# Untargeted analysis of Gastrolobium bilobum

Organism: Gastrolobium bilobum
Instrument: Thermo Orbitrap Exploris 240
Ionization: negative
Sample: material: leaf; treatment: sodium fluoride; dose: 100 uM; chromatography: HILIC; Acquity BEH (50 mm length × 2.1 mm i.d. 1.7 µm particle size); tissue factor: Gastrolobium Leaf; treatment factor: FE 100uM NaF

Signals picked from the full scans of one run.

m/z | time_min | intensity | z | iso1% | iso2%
229.901 | 0.64 | 8.1e4 | - | - | -
377.182 | 0.64 | 7.3e4 | - | - | -
499.180 | 0.65 | 9.1e4 | - | - | -
215.056 | 0.65 | 1.8e5 | - | - | -
102.020 | 0.65 | 6.2e4 | - | - | -
431.192 | 0.65 | 4.7e5 | 1 | 24 | -
174.059 | 0.65 | 2.7e5 | - | - | -
197.963 | 0.65 | 1.4e5 | - | - | -
241.040 | 0.66 | 6.0e4 | - | - | -
53.012 | 0.66 | 5.7e4 | - | - | -
222.026 | 0.66 | 3.6e5 | 1 | 8 | -
239.093 | 0.66 | 5.7e4 | - | - | -
134.895 | 0.66 | 1.4e5 | - | - | -
241.952 | 0.66 | 5.6e4 | - | - | -
129.936 | 0.66 | 1.5e5 | - | - | -
323.020 | 0.66 | 6.7e4 | - | - | -
258.955 | 0.66 | 6.1e4 | - | - | -
97.029 | 0.67 | 1.4e5 | - | - | -
281.063 | 0.67 | 1.4e5 | - | - | -
244.007 | 0.67 | 6.0e4 | - | - | -
325.093 | 0.67 | 5.9e4 | - | - | -
273.023 | 0.67 | 2.1e5 | - | - | -
545.092 | 0.67 | 6.1e4 | - | - | -
118.924 | 0.67 | 5.2e4 | - | - | -
177.040 | 0.67 | 1.2e5 | - | - | -
223.046 | 0.67 | 1.2e5 | - | - | -
132.030 | 0.67 | 7.3e4 | - | - | -
93.008 | 0.68 | 4.0e5 | - | - | -
291.033 | 0.68 | 2.2e5 | 1 | 11 | -
213.017 | 0.68 | 1.6e5 | - | - | -
540.100 | 0.68 | 5.7e5 | 1 | 28 | -
91.000 | 0.68 | 3.8e5 | - | - | -
91.007 | 0.68 | 2.9e5 | - | - | -
232.119 | 0.68 | 9.4e4 | - | - | -
53.012 | 0.68 | 7.5e4 | - | - | -
295.115 | 0.68 | 1.4e5 | - | - | -
339.838 | 0.68 | 6.8e4 | - | - | -
163.897 | 0.68 | 5.8e4 | - | - | -
341.030 | 0.69 | 7.6e4 | - | - | -
375.091 | 0.69 | 6.2e4 | - | - | -
215.014 | 0.69 | 6.0e4 | - | - | -
240.036 | 0.69 | 5.4e5 | - | - | -
296.100 | 0.69 | 1.7e5 | - | - | -
206.067 | 0.70 | 6.3e5 | 1 | 10 | -
223.057 | 0.70 | 5.1e5 | - | - | -
274.055 | 0.70 | 7.5e4 | - | - | -
267.124 | 0.70 | 5.8e4 | - | - | -
235.021 | 0.70 | 1.1e5 | - | - | -
299.919 | 0.70 | 9.8e4 | - | - | -
194.906 | 0.70 | 9.3e4 | - | - | -
364.125 | 0.70 | 6.0e4 | - | - | -
390.870 | 0.71 | 1.0e5 | - | - | -
196.038 | 0.71 | 1.0e5 | - | - | -
212.005 | 0.71 | 8.2e4 | - | - | -
233.067 | 0.71 | 5.6e4 | - | - | -
296.063 | 0.71 | 6.8e4 | - | - | -
336.859 | 0.71 | 5.2e4 | - | - | -
93.008 | 0.72 | 3.6e5 | - | - | -
314.013 | 0.72 | 1.1e5 | - | - | -
448.110 | 0.72 | 7.0e4 | - | - | -
421.164 | 0.72 | 1.5e5 | - | - | -
263.002 | 0.72 | 6.2e4 | - | - | -
233.930 | 0.73 | 1.8e5 | - | - | -
197.808 | 0.73 | 1.0e5 | - | - | -
177.068 | 0.73 | 6.6e4 | - | - | -
162.839 | 0.74 | 2.1e5 | - | - | -
227.059 | 0.74 | 5.4e4 | - | - | -
362.109 | 0.74 | 5.2e4 | - | - | -
418.099 | 0.74 | 1.6e5 | - | - | -
250.057 | 0.74 | 1.7e5 | - | - | -
209.043 | 0.74 | 1.5e5 | - | - | -
162.085 | 0.74 | 1.0e5 | - | - | -
176.065 | 0.74 | 9.6e4 | - | - | -
272.039 | 0.74 | 8.5e4 | - | - | -
181.072 | 0.74 | 7.9e4 | - | - | -
252.047 | 0.74 | 6.4e4 | - | - | -
301.054 | 0.74 | 5.7e4 | - | - | -
118.993 | 0.74 | 1.8e5 | - | - | -
389.135 | 0.74 | 1.1e5 | - | - | -
199.805 | 0.74 | 6.3e4 | - | - | -
286.986 | 0.75 | 1.6e5 | - | - | -
244.004 | 0.75 | 1.3e5 | 1 | 13 | -
213.880 | 0.75 | 9.6e4 | - | - | -
246.060 | 0.75 | 8.0e4 | - | - | -
356.107 | 0.75 | 5.3e4 | - | - | -
419.103 | 0.75 | 7.0e4 | - | - | -
253.068 | 0.75 | 8.3e4 | - | - | -
184.985 | 0.75 | 5.8e4 | - | - | -
195.811 | 0.75 | 1.0e5 | - | - | -
225.017 | 0.75 | 8.0e4 | - | - | -
355.104 | 0.76 | 1.1e5 | - | - | -
164.836 | 0.76 | 8.1e4 | - | - | -
160.842 | 0.76 | 2.3e5 | - | - | -
215.093 | 0.76 | 6.9e4 | - | - | -
131.035 | 0.77 | 5.1e5 | - | - | -
173.046 | 0.77 | 1.1e5 | - | - | -
192.929 | 0.77 | 8.2e4 | - | - | -
167.837 | 0.77 | 7.6e4 | - | - | -
68.996 | 0.77 | 8.0e4 | - | - | -
275.071 | 0.78 | 5.7e4 | - | - | -
231.945 | 0.78 | 1.3e5 | - | - | -
216.013 | 0.78 | 1.3e5 | - | - | -
310.116 | 0.78 | 5.6e4 | - | - | -
230.960 | 0.79 | 1.9e5 | - | - | -
199.022 | 0.79 | 7.1e4 | - | - | -
251.050 | 0.79 | 2.3e5 | - | - | -
169.834 | 0.79 | 8.1e4 | - | - | -
258.916 | 0.79 | 1.3e5 | - | - | -
198.040 | 0.80 | 1.0e5 | - | - | -
296.136 | 0.80 | 9.3e4 | - | - | -
189.932 | 0.80 | 6.8e4 | - | - | -
327.087 | 0.80 | 6.7e4 | - | - | -
115.040 | 0.80 | 7.7e4 | - | - | -
349.867 | 0.80 | 6.8e4 | - | - | -
387.130 | 0.80 | 6.1e4 | - | - | -
250.047 | 0.80 | 3.1e5 | - | - | -
323.062 | 0.80 | 1.4e5 | - | - | -
326.903 | 0.80 | 5.4e4 | - | - | -
298.037 | 0.80 | 5.3e5 | - | - | -
357.098 | 0.81 | 2.0e5 | 1 | 30 | -
188.933 | 0.81 | 9.0e4 | - | - | -
102.949 | 0.81 | 8.2e4 | - | - | -
415.086 | 0.81 | 5.8e4 | - | - | -
364.089 | 0.81 | 6.5e5 | 1 | 17 | -
200.053 | 0.81 | 3.6e5 | - | - | -
300.044 | 0.81 | 1.0e5 | - | - | -
337.070 | 0.81 | 1.6e5 | 1 | 18 | 37
348.102 | 0.81 | 1.3e5 | - | - | -
180.900 | 0.81 | 1.1e5 | - | - | -
363.081 | 0.82 | 6.6e4 | - | - | -
227.056 | 0.82 | 5.9e4 | - | - | -
128.960 | 0.82 | 1.7e5 | - | - | -
136.892 | 0.83 | 7.3e4 | - | - | -
289.166 | 0.83 | 5.2e4 | - | - | -
262.975 | 0.83 | 9.7e4 | - | - | -
126.905 | 0.84 | 6.3e4 | - | - | -
181.056 | 0.84 | 6.1e4 | - | - | -
348.034 | 0.84 | 5.8e4 | - | - | -
57.976 | 0.84 | 5.7e4 | - | - | -
299.041 | 0.84 | 1.7e5 | - | - | -
88.004 | 0.85 | 6.6e4 | - | - | -
452.214 | 0.85 | 5.3e4 | - | - | -
252.054 | 0.85 | 1.7e5 | - | - | -
235.979 | 0.85 | 6.9e4 | - | - | -
85.029 | 0.85 | 6.7e4 | - | - | -
345.119 | 0.85 | 1.0e5 | - | - | -
498.024 | 0.85 | 6.2e4 | - | - | -
170.024 | 0.86 | 6.0e5 | - | - | -
234.976 | 0.86 | 1.0e5 | - | - | -
233.943 | 0.86 | 1.0e5 | - | - | -
388.089 | 0.86 | 6.5e4 | - | - | -
299.065 | 0.86 | 8.7e4 | - | - | -
227.058 | 0.86 | 7.5e4 | - | - | -
320.981 | 0.86 | 5.4e4 | - | - | -
199.050 | 0.86 | 5.7e5 | - | - | -
172.021 | 0.86 | 2.1e5 | - | - | -
171.027 | 0.86 | 1.6e5 | - | - | -
232.081 | 0.86 | 1.3e5 | - | - | -
301.047 | 0.86 | 8.0e4 | - | - | -
287.150 | 0.86 | 6.8e4 | - | - | -
99.009 | 0.86 | 4.7e5 | - | - | -
362.110 | 0.86 | 5.6e4 | - | - | -
407.135 | 0.86 | 5.2e4 | - | - | -
233.972 | 0.87 | 4.7e5 | - | - | -
201.056 | 0.87 | 2.9e5 | - | - | -
180.053 | 0.87 | 1.7e5 | - | - | -
173.024 | 0.87 | 7.0e4 | - | - | -
232.949 | 0.87 | 5.8e4 | - | - | -
138.061 | 0.87 | 4.9e5 | - | - | -
100.004 | 0.87 | 3.7e5 | - | - | -
137.057 | 0.87 | 5.4e5 | - | - | -
172.031 | 0.87 | 1.1e5 | - | - | -
173.034 | 0.87 | 8.4e4 | - | - | -
231.077 | 0.88 | 5.5e5 | - | - | -
174.926 | 0.88 | 5.8e4 | - | - | -
315.885 | 0.88 | 5.7e4 | - | - | -
235.058 | 0.88 | 2.0e5 | 1 | 21 | -
100.004 | 0.88 | 5.5e5 | 1 | 6 | -
173.046 | 0.89 | 7.6e4 | - | - | -
99.009 | 0.89 | 5.7e5 | - | - | -
157.014 | 0.89 | 2.9e5 | - | - | -
274.019 | 0.89 | 7.3e4 | - | - | -
72.993 | 0.90 | 2.4e5 | - | - | -
381.068 | 0.90 | 1.8e5 | - | - | -
190.044 | 0.90 | 1.5e5 | - | - | -
100.004 | 0.90 | 6.1e5 | - | - | -
363.081 | 0.90 | 5.3e4 | - | - | -
288.966 | 0.90 | 7.0e4 | - | - | -
159.030 | 0.91 | 7.9e4 | - | - | -
341.030 | 0.91 | 5.5e4 | - | - | -
318.940 | 0.91 | 8.3e4 | - | - | -
291.033 | 0.92 | 2.0e5 | - | - | -
215.014 | 0.92 | 1.6e5 | - | - | -
213.017 | 0.92 | 4.1e5 | - | - | -
137.036 | 0.92 | 8.4e4 | - | - | -
316.055 | 0.92 | 6.8e4 | - | - | -
223.046 | 0.92 | 3.4e5 | 1 | 10 | -
150.056 | 0.92 | 2.9e5 | 1 | 17 | -
172.025 | 0.92 | 1.2e5 | - | - | -
299.077 | 0.92 | 5.7e4 | - | - | -
177.040 | 0.92 | 5.7e5 | - | - | -
452.214 | 0.92 | 8.4e4 | - | - | -
336.999 | 0.92 | 7.5e4 | - | - | -
227.054 | 0.92 | 6.8e4 | - | - | -
208.002 | 0.92 | 6.1e4 | - | - | -
415.086 | 0.92 | 5.9e4 | - | - | -
337.069 | 0.93 | 1.5e5 | - | - | -
157.051 | 0.93 | 1.1e5 | - | - | -
115.921 | 0.93 | 7.7e4 | - | - | -
286.018 | 0.93 | 7.3e4 | - | - | -
275.071 | 0.93 | 5.2e4 | - | - | -
450.198 | 0.93 | 2.4e5 | - | - | -
435.224 | 0.93 | 1.4e5 | 1 | 33 | -
365.092 | 0.93 | 8.5e4 | - | - | -
423.179 | 0.93 | 6.9e4 | - | - | -
339.067 | 0.94 | 6.1e4 | - | - | -
433.208 | 0.94 | 2.2e5 | 1 | 30 | -
349.078 | 0.94 | 1.2e5 | - | - | -
451.201 | 0.94 | 5.3e4 | - | - | -
145.051 | 0.95 | 5.2e4 | - | - | -
253.031 | 0.95 | 1.1e5 | - | - | -
315.884 | 0.95 | 7.0e4 | - | - | -
87.009 | 0.95 | 5.5e4 | - | - | -
273.942 | 0.95 | 7.9e4 | - | - | -
253.093 | 0.95 | 5.3e4 | - | - | -
199.960 | 0.96 | 6.0e4 | - | - | -
190.054 | 0.96 | 5.9e4 | - | - | -
353.109 | 0.96 | 2.3e5 | - | - | -
173.082 | 0.96 | 1.9e5 | - | - | -
257.987 | 0.96 | 1.1e5 | - | - | -
340.921 | 0.96 | 9.8e4 | - | - | -
371.005 | 0.96 | 5.4e4 | - | - | -
254.002 | 0.96 | 1.8e5 | - | - | -
226.012 | 0.96 | 6.8e4 | - | - | -
399.935 | 0.97 | 5.8e4 | - | - | -
134.865 | 0.97 | 1.2e5 | - | - | -
280.916 | 0.97 | 9.7e4 | - | - | -
63.504 | 0.97 | 6.2e4 | - | - | -
281.099 | 0.97 | 2.9e5 | - | - | -
230.006 | 0.97 | 9.1e4 | - | - | -
75.009 | 0.97 | 8.8e4 | - | - | -
230.968 | 0.97 | 5.3e4 | - | - | -
120.032 | 0.97 | 1.9e5 | - | - | -
191.056 | 0.97 | 9.2e4 | - | - | -
66.010 | 0.97 | 9.0e4 | - | - | -
98.939 | 0.97 | 7.8e4 | - | - | -
183.986 | 0.97 | 6.2e4 | - | - | -
254.038 | 0.98 | 1.1e5 | - | - | -
270.937 | 0.98 | 8.4e4 | - | - | -
273.961 | 0.98 | 6.9e4 | - | - | -
303.081 | 0.98 | 1.3e5 | - | - | -
293.035 | 0.98 | 1.0e5 | - | - | -
382.081 | 0.98 | 9.6e4 | - | - | -
63.504 | 0.98 | 8.1e4 | - | - | -
68.996 | 0.98 | 8.0e4 | - | - | -
56.749 | 0.98 | 7.0e4 | - | - | -
227.061 | 0.98 | 5.1e5 | - | - | -
183.992 | 0.98 | 8.1e4 | - | - | -
414.102 | 0.98 | 1.6e5 | - | - | -
226.977 | 0.98 | 1.2e5 | - | - | -
160.062 | 0.98 | 9.3e4 | - | - | -
86.033 | 0.98 | 8.1e4 | - | - | -
242.000 | 0.98 | 6.9e4 | - | - | -
176.064 | 0.99 | 9.5e4 | - | - | -
393.123 | 0.99 | 4.5e5 | - | - | -
286.091 | 0.99 | 1.8e5 | - | - | -
318.029 | 0.99 | 1.8e5 | - | - | -
324.958 | 0.99 | 1.3e5 | - | - | -
156.975 | 0.99 | 1.1e5 | - | - | -
227.011 | 1.00 | 3.9e5 | - | - | -
254.029 | 1.00 | 3.6e5 | - | - | -
352.089 | 1.00 | 1.8e5 | - | - | -
307.935 | 1.00 | 1.5e5 | - | - | -
517.212 | 1.00 | 8.4e4 | - | - | -
365.073 | 1.00 | 2.9e5 | - | - | -
280.031 | 1.00 | 1.3e5 | - | - | -
56.749 | 1.00 | 1.1e5 | - | - | -
369.007 | 1.00 | 1.3e5 | - | - | -
394.125 | 1.00 | 1.2e5 | - | - | -
425.112 | 1.00 | 9.3e4 | - | - | -
102.020 | 1.00 | 1.0e5 | - | - | -
367.088 | 1.01 | 2.3e5 | - | - | -
61.989 | 1.01 | 1.5e5 | - | - | -
231.939 | 1.01 | 1.4e5 | - | - | -
387.076 | 1.01 | 1.4e5 | - | - | -
313.938 | 1.01 | 1.3e5 | - | - | -
446.039 | 1.01 | 1.1e5 | - | - | -
324.958 | 1.01 | 1.7e5 | - | - | -
281.051 | 1.01 | 1.1e5 | - | - | -
309.046 | 1.01 | 4.5e5 | - | - | -
254.002 | 1.01 | 4.0e5 | - | - | -
226.985 | 1.01 | 3.8e5 | - | - | -
116.929 | 1.01 | 3.1e5 | - | - | -
308.984 | 1.01 | 2.5e5 | - | - | -
291.947 | 1.01 | 2.4e5 | - | - | -
318.932 | 1.01 | 1.5e5 | - | - | -
189.004 | 1.02 | 2.4e5 | - | - | -
86.033 | 1.02 | 1.6e5 | - | - | -
242.000 | 1.02 | 1.5e5 | - | - | -
448.961 | 1.02 | 2.7e5 | - | - | -
257.024 | 1.02 | 2.4e5 | - | - | -
381.031 | 1.02 | 2.5e5 | - | - | -
80.916 | 1.02 | 2.0e5 | - | - | -
129.936 | 1.02 | 2.0e5 | - | - | -
227.994 | 1.02 | 8.1e4 | - | - | -
435.958 | 1.03 | 3.8e5 | - | - | -
93.021 | 1.03 | 1.7e5 | - | - | -
337.019 | 1.03 | 1.4e5 | - | - | -
230.005 | 1.03 | 1.2e5 | - | - | -
274.948 | 1.03 | 5.9e5 | - | - | -
405.094 | 1.03 | 3.7e5 | - | - | -
172.999 | 1.03 | 2.3e5 | - | - | -
288.957 | 1.03 | 2.8e5 | - | - | -
259.007 | 1.04 | 3.6e5 | - | - | -
117.019 | 1.04 | 2.3e5 | - | - | -
369.008 | 1.04 | 1.6e5 | - | - | -
331.948 | 1.04 | 6.2e5 | - | - | -
308.955 | 1.04 | 3.6e5 | - | - | -
59.013 | 1.04 | 1.8e5 | - | - | -
63.504 | 1.04 | 1.5e5 | - | - | -
405.006 | 1.04 | 1.5e5 | - | - | -
273.955 | 1.04 | 8.6e4 | - | - | -
415.013 | 1.04 | 3.7e5 | - | - | -
233.936 | 1.04 | 1.6e5 | - | - | -
375.016 | 1.04 | 1.4e5 | - | - | -
93.008 | 1.04 | 5.5e5 | - | - | -
73.029 | 1.04 | 5.1e5 | - | - | -
180.813 | 1.04 | 3.3e5 | - | - | -
428.950 | 1.04 | 1.5e5 | - | - | -
224.763 | 1.04 | 5.3e5 | - | - | -
101.024 | 1.04 | 4.3e5 | - | - | -
425.003 | 1.04 | 4.2e5 | - | - | -
176.817 | 1.04 | 4.0e5 | - | - | -
220.767 | 1.04 | 2.6e5 | - | - | -
430.987 | 1.04 | 2.5e5 | - | - | -
402.946 | 1.04 | 1.3e5 | - | - | -
80.917 | 1.05 | 5.4e5 | - | - | -
256.971 | 1.05 | 4.3e5 | - | - | -
182.970 | 1.05 | 3.4e5 | - | - | -
78.918 | 1.05 | 2.6e5 | - | - | -
517.212 | 1.05 | 1.9e5 | - | - | -
503.196 | 1.05 | 2.4e5 | - | - | -
418.955 | 1.05 | 2.3e5 | - | - | -
401.948 | 1.05 | 2.2e5 | - | - | -
197.007 | 1.05 | 1.8e5 | - | - | -
174.017 | 1.05 | 5.2e5 | - | - | -
61.988 | 1.05 | 4.1e5 | - | - | -
132.992 | 1.05 | 1.2e5 | - | - | -
290.954 | 1.05 | 3.0e5 | - | - | -
115.004 | 1.05 | 2.6e5 | - | - | -
113.991 | 1.05 | 2.1e5 | - | - | -
163.025 | 1.05 | 1.9e5 | - | - | -
101.013 | 1.05 | 1.9e5 | - | - | -
280.031 | 1.05 | 1.8e5 | - | - | -
56.749 | 1.05 | 1.7e5 | - | - | -
178.815 | 1.06 | 5.2e5 | - | - | -
78.919 | 1.06 | 4.9e5 | - | - | -
477.104 | 1.06 | 4.3e5 | - | - | -
112.012 | 1.06 | 4.0e5 | - | - | -
272.026 | 1.06 | 3.8e5 | - | - | -
245.007 | 1.06 | 2.3e5 | - | - | -
211.986 | 1.06 | 1.4e5 | - | - | -
250.003 | 1.06 | 3.5e5 | - | - | -
410.021 | 1.06 | 3.0e5 | - | - | -
321.046 | 1.07 | 2.0e5 | - | - | -
83.014 | 1.07 | 4.9e5 | - | - | -
150.056 | 1.07 | 3.1e5 | - | - | -
238.010 | 1.07 | 2.6e5 | - | - | -
405.006 | 1.07 | 1.4e5 | - | - | -
368.062 | 1.07 | 4.4e5 | - | - | -
307.017 | 1.07 | 3.0e5 | - | - | -
337.019 | 1.07 | 1.5e5 | - | - | -
59.013 | 1.07 | 1.3e5 | - | - | -
91.000 | 1.07 | 2.9e5 | - | - | -
275.041 | 1.07 | 2.6e5 | - | - | -
339.105 | 1.07 | 1.6e5 | - | - | -
348.015 | 1.07 | 1.5e5 | - | - | -
170.994 | 1.07 | 1.2e5 | - | - | -
130.023 | 1.08 | 4.9e5 | - | - | -
336.999 | 1.08 | 3.5e5 | - | - | -
227.060 | 1.08 | 2.3e5 | - | - | -
382.063 | 1.08 | 3.9e5 | - | - | -
221.019 | 1.08 | 2.7e5 | - | - | -
174.008 | 1.08 | 9.3e4 | - | - | -
131.023 | 1.08 | 7.7e4 | - | - | -
177.041 | 1.09 | 1.3e5 | - | - | -
357.005 | 1.09 | 5.2e5 | - | - | -
120.032 | 1.09 | 2.6e5 | - | - | -
375.016 | 1.09 | 2.1e5 | - | - | -
127.004 | 1.09 | 9.7e4 | - | - | -
176.018 | 1.09 | 7.3e4 | - | - | -
93.021 | 1.09 | 1.6e5 | - | - | -
223.046 | 1.09 | 9.9e4 | - | - | -
190.036 | 1.09 | 3.8e5 | - | - | -
197.113 | 1.09 | 1.3e5 | - | - | -
146.018 | 1.09 | 8.3e4 | - | - | -
322.114 | 1.10 | 3.7e5 | - | - | -
195.101 | 1.10 | 7.8e4 | - | - | -
278.124 | 1.10 | 9.5e4 | - | - | -
184.075 | 1.10 | 6.9e4 | - | - | -
